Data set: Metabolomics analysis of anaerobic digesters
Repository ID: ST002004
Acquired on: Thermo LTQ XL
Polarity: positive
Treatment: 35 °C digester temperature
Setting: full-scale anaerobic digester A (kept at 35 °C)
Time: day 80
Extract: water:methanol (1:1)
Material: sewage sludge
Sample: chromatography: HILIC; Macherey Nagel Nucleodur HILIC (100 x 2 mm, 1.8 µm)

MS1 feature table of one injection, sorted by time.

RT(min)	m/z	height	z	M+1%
10.77	679.014	9.1e4	1	28
10.77	64.001	3.4e4	-	-
10.78	104.961	9.0e4	-	-
10.78	268.978	4.1e4	-	-
10.78	761.018	3.9e4	-	-
10.78	186.921	3.7e4	-	-
10.78	426.988	3.6e4	-	-
10.78	375.251	2.1e4	-	-
10.80	269.126	2.3e4	-	-
10.80	391.103	2.3e4	-	-
10.80	178.125	1.6e4	-	-
10.80	496.079	1.4e4	-	-
10.81	308.088	3.1e4	-	-
10.81	186.974	2.5e4	-	-
10.81	311.095	2.0e4	-	-
10.81	330.058	1.7e4	-	-
10.82	186.999	1.4e5	-	-
10.82	269.007	9.5e4	-	-
10.82	268.975	4.5e4	-	-
10.82	246.951	3.4e4	-	-
10.82	187.008	3.2e4	-	-
10.82	187.032	2.4e4	-	-
10.82	156.042	1.7e4	-	-
10.84	186.992	1.8e5	-	-
10.84	187.003	8.9e4	-	-
10.84	269.013	5.7e4	-	-
10.84	226.988	5.2e4	-	-
10.84	353.005	4.0e4	-	-
10.84	105.005	2.8e4	-	-
10.84	128.954	2.6e4	-	-
10.85	162.950	6.0e4	-	-
10.85	408.960	4.1e4	-	-
10.85	287.113	4.0e4	-	-
10.85	351.012	2.1e4	-	-
10.85	285.975	2.0e4	-	-
10.87	346.052	3.5e4	-	-
10.88	187.004	5.0e4	-	-
10.88	222.005	3.0e4	-	-
10.88	432.984	1.5e4	-	-
10.88	104.743	1.4e4	-	-
10.90	186.999	2.4e5	-	-
10.90	186.992	1.4e5	-	-
10.90	419.277	1.7e4	-	-
10.90	194.664	1.7e4	-	-
10.91	142.938	2.4e5	-	-
10.91	65.012	2.7e4	-	-
10.91	164.029	1.8e4	-	-
10.93	164.920	2.6e5	-	-
10.93	104.961	7.4e4	-	-
10.93	410.929	5.7e4	-	-
10.93	105.007	3.3e4	-	-
10.93	254.983	2.6e4	-	-
10.93	187.013	1.2e4	-	-
10.94	246.923	1.7e5	-	-
10.94	492.933	3.6e4	-	-
10.94	326.957	3.1e4	-	-
10.96	574.935	2.2e4	-	-
10.96	105.038	1.6e4	-	-
10.97	328.927	1.2e5	-	-
10.98	82.945	4.1e4	-	-
10.98	679.178	1.3e4	-	-
11.00	146.018	2.9e5	-	-
11.00	105.007	2.3e4	-	-
11.00	140.001	2.0e4	-	-
11.01	88.075	5.7e4	-	-
11.01	268.977	3.0e4	-	-
11.01	507.329	2.1e4	-	-
11.03	164.920	1.4e5	-	-
11.03	268.992	6.6e4	-	-
11.03	106.996	4.7e4	-	-
11.03	453.135	1.8e4	-	-
11.03	180.987	1.6e4	-	-
11.03	106.045	1.5e4	-	-
11.04	374.962	3.3e4	-	-
11.04	74.096	3.2e4	-	-
11.04	106.971	3.1e4	-	-
11.04	286.970	2.9e4	-	-
11.04	186.983	2.8e4	-	-
11.04	219.018	1.8e4	-	-
11.04	90.976	1.8e4	-	-
11.06	80.948	1.2e5	-	-
11.06	366.975	9.8e4	-	-
11.06	268.986	2.3e4	-	-
11.06	105.117	1.3e4	-	-
11.07	292.959	5.6e4	-	-
11.07	332.074	4.6e4	-	-
11.07	62.981	2.3e4	-	-
11.07	164.948	1.7e4	-	-
11.07	241.102	1.5e4	-	-
11.09	287.117	9.4e4	-	-
11.09	576.086	5.2e4	-	-
11.09	187.004	5.1e4	-	-
11.09	64.019	1.3e4	-	-
11.12	594.202	4.9e4	-	-
11.12	443.629	2.2e4	-	-
11.12	364.091	1.4e4	-	-
11.13	344.984	8.5e4	-	-
11.13	452.635	5.5e4	-	-
11.13	448.978	3.4e4	-	-
11.13	93.809	1.9e4	-	-
